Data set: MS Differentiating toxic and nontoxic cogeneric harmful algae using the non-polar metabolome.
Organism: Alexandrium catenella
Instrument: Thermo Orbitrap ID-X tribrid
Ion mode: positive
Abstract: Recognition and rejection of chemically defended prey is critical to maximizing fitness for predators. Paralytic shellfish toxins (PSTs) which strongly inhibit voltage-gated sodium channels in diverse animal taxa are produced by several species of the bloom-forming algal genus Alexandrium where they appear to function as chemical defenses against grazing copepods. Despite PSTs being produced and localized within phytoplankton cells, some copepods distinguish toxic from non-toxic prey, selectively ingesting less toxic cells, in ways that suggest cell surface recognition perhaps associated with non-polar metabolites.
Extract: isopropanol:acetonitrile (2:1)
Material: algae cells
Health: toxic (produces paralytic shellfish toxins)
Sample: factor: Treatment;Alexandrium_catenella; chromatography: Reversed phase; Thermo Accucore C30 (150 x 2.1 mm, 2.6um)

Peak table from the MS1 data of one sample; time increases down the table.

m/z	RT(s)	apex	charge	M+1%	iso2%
465.514	201	6.5e5	-	-	-
1400.983	201	4.6e5	-	-	-
816.562	201	4.6e5	-	-	-
754.562	201	4.6e5	-	-	-
800.603	201	2.8e6	1	59	-
816.598	201	1.2e6	1	46	-
602.499	202	3.1e6	1	30	-
928.599	202	1.2e6	-	-	-
638.463	202	6.0e5	1	59	-
824.646	202	4.8e5	-	-	-
818.555	202	4.1e5	-	-	-
629.418	202	3.6e5	-	-	-
903.667	202	1.4e6	1	49	21
405.213	202	8.4e5	1	31	-
865.578	202	7.5e5	-	-	-
874.619	203	3.7e6	1	69	22
798.588	203	3.7e6	1	57	12
954.615	203	1.8e6	1	61	15
811.497	203	1.1e6	1	54	14
604.551	203	5.3e5	1	37	-
628.614	203	4.5e5	-	-	-
778.538	203	4.0e5	-	-	-
834.572	203	3.8e5	-	-	-
441.453	204	2.2e6	1	32	-
562.504	204	1.3e6	1	42	-
746.534	204	1.1e6	1	45	28
539.428	204	6.4e5	1	43	-
455.468	204	4.3e5	-	-	-
843.755	204	3.6e5	1	69	-
960.574	204	3.5e5	-	-	-
470.504	204	1.9e6	1	30	10
880.928	204	1.1e6	1	59	-
894.944	204	4.5e5	1	56	-
512.551	204	4.3e5	1	43	-
815.805	205	3.3e6	1	62	18
442.473	205	2.5e6	1	33	6
1212.213	205	1.5e6	1	85	41
859.539	205	9.9e5	1	61	14
754.583	205	5.4e5	1	46	-
854.584	206	4.0e6	1	50	15
419.397	206	3.8e6	1	26	5
748.572	206	1.8e6	1	63	17
835.641	206	1.1e6	1	47	18
787.692	206	9.6e5	-	-	-
485.516	206	3.6e5	-	-	-
576.483	206	5.6e5	1	27	-
857.625	207	1.2e6	1	60	24
1256.736	207	5.2e5	1	68	25
641.546	207	4.5e5	1	38	-
413.266	207	4.0e5	1	22	-
762.565	207	3.8e5	1	45	-
799.619	208	4.0e6	1	47	12
956.638	208	1.7e6	1	58	33
871.533	208	1.2e6	1	50	-
780.620	208	9.4e5	1	39	12
670.504	208	5.2e5	1	38	-
800.567	208	5.2e5	2	111	-
492.405	208	4.4e5	-	-	-
478.389	208	4.3e5	1	36	-
811.461	208	5.4e5	1	43	-
866.578	209	3.5e6	1	51	19
764.604	209	2.8e6	1	41	13
824.604	209	2.5e6	1	48	14
780.599	209	1.6e6	1	43	11
391.284	209	1.6e6	-	-	-
760.573	209	8.7e5	1	39	-
626.536	209	5.3e5	1	40	-
832.557	209	3.9e5	1	55	-
724.573	209	3.1e6	1	45	11
626.478	209	1.1e6	1	40	-
790.483	209	9.5e5	-	-	-
894.609	209	6.8e5	1	53	-
943.662	209	4.9e5	1	46	-
686.557	209	3.5e5	-	-	-
678.509	210	2.0e6	1	50	16
787.523	210	1.8e6	-	-	-
1551.014	210	1.4e6	1	100	43
938.672	210	1.1e6	1	57	20
624.462	210	7.5e5	1	37	-
1585.569	210	7.5e5	2	297	-
1652.049	210	6.8e5	1	39	-
605.478	210	4.4e5	1	33	-
633.452	210	4.2e5	-	-	-
912.587	210	3.9e5	1	73	-
598.504	210	3.5e5	1	31	-
1585.067	210	1.9e6	1	117	48
812.556	210	1.3e6	1	47	17
1568.041	210	1.1e6	1	79	37
1685.099	210	1.1e6	1	122	61
1668.072	210	6.3e5	1	82	46
1635.082	210	5.0e5	2	144	-
1651.045	210	3.9e5	-	-	-
794.578	211	1.2e6	1	55	-
952.687	211	4.8e5	1	87	-
854.602	211	4.6e5	1	58	-
690.530	211	4.0e5	1	57	-
789.479	212	2.3e6	-	-	-
698.557	212	1.6e6	1	44	15
710.557	212	1.1e6	1	44	12
1210.813	212	6.2e5	1	77	45
889.511	212	6.1e5	-	-	-
788.536	212	3.9e5	-	-	-
787.692	212	3.8e5	-	-	-
792.562	212	5.6e5	-	-	-
894.667	212	4.8e5	1	57	-
828.656	213	8.5e5	1	44	-
874.619	213	8.5e5	1	54	-
716.546	213	4.5e5	-	-	-
416.374	213	3.9e5	-	-	-
930.615	213	9.5e5	1	58	-
768.547	214	6.5e5	-	-	-
639.494	215	2.6e6	1	47	-
1099.639	215	2.2e6	1	52	25
793.558	215	2.0e6	1	46	-
656.521	215	2.0e6	1	34	-
736.594	215	8.7e5	-	-	-
770.593	215	7.8e5	1	42	-
842.578	215	7.6e5	1	47	-
821.270	215	5.6e5	-	-	-
173.448	215	1.3e6	-	-	-
490.447	216	3.6e6	1	31	-
956.631	216	1.6e6	1	52	24
812.604	216	1.0e6	-	-	-
762.528	216	8.7e5	1	66	-
560.525	216	7.3e5	-	-	-
686.557	216	4.6e5	-	-	-
1851.137	216	4.0e5	-	-	-
626.478	217	8.4e5	1	55	-
867.594	217	7.5e5	1	57	-
808.049	217	5.9e5	-	-	-
905.515	217	9.7e5	1	67	-
623.503	217	6.6e5	-	-	-
173.449	217	6.3e5	-	-	-
518.478	217	6.0e5	-	-	-
927.497	217	3.9e5	-	-	-
788.544	217	3.7e5	-	-	-
423.431	218	1.0e6	1	36	-
883.533	218	9.6e5	1	60	-
1635.093	218	4.7e5	1	79	55
650.557	218	4.0e5	-	-	-
859.590	218	3.8e5	-	-	-
352.357	218	3.8e5	-	-	-
1168.775	218	3.7e5	1	92	-
531.408	218	4.0e6	1	31	-
747.502	218	2.1e6	1	43	12
553.390	218	1.0e6	-	-	-
632.528	218	8.1e5	1	44	-
770.578	218	4.6e5	-	-	-
510.536	218	3.5e5	-	-	-
576.466	219	2.2e6	1	37	-
1256.897	219	1.4e6	1	85	33
748.549	219	1.2e6	1	40	-
618.513	219	1.2e6	1	40	-
1495.085	219	1.0e6	1	111	53
1036.618	219	4.9e5	1	76	-
698.499	219	1.4e6	1	48	-
726.531	220	1.0e6	1	56	-
966.681	220	9.2e5	1	67	25
782.593	220	3.7e5	1	50	-
657.449	220	1.4e6	1	46	10
680.525	220	1.2e6	1	46	-
768.577	220	9.7e5	1	55	-
1232.736	220	9.2e5	1	67	27
886.571	220	5.1e5	1	38	-
892.593	220	4.5e5	1	55	25
624.462	220	3.7e5	1	39	-
740.604	221	7.7e5	1	55	13
411.431	222	6.5e5	1	20	-
726.588	222	5.2e5	1	52	-
1066.813	222	9.6e5	1	63	23
956.630	222	7.2e5	-	-	-
801.607	222	3.5e5	-	-	-
640.588	223	8.8e5	1	41	11
692.567	223	6.4e5	1	46	13
413.266	223	5.3e5	-	-	-
865.638	223	4.0e5	1	53	-
821.589	223	1.3e6	1	50	-
436.342	223	1.3e6	1	29	-
478.389	223	9.1e5	1	31	5
703.505	223	7.8e5	1	46	-
810.540	223	7.5e5	1	50	27
697.423	223	4.5e5	1	38	-
1149.654	224	4.6e5	1	72	27
1144.699	224	1.8e6	1	67	26
416.373	224	6.0e5	-	-	-
492.405	225	5.0e5	-	-	-
717.526	225	9.4e5	1	43	11
766.547	225	8.3e5	1	48	11
771.502	225	6.4e5	1	41	-
798.588	226	1.6e6	1	50	-
797.518	226	1.3e6	1	59	13
924.692	226	4.8e5	1	57	23
631.502	226	4.3e5	1	39	-
670.537	227	3.5e6	1	41	9
792.563	227	2.2e6	1	47	4
675.492	227	1.1e6	-	-	-
624.462	227	4.8e5	1	40	-
698.568	227	4.2e5	1	46	-
820.593	227	4.0e5	-	-	-
636.520	227	3.7e5	-	-	-
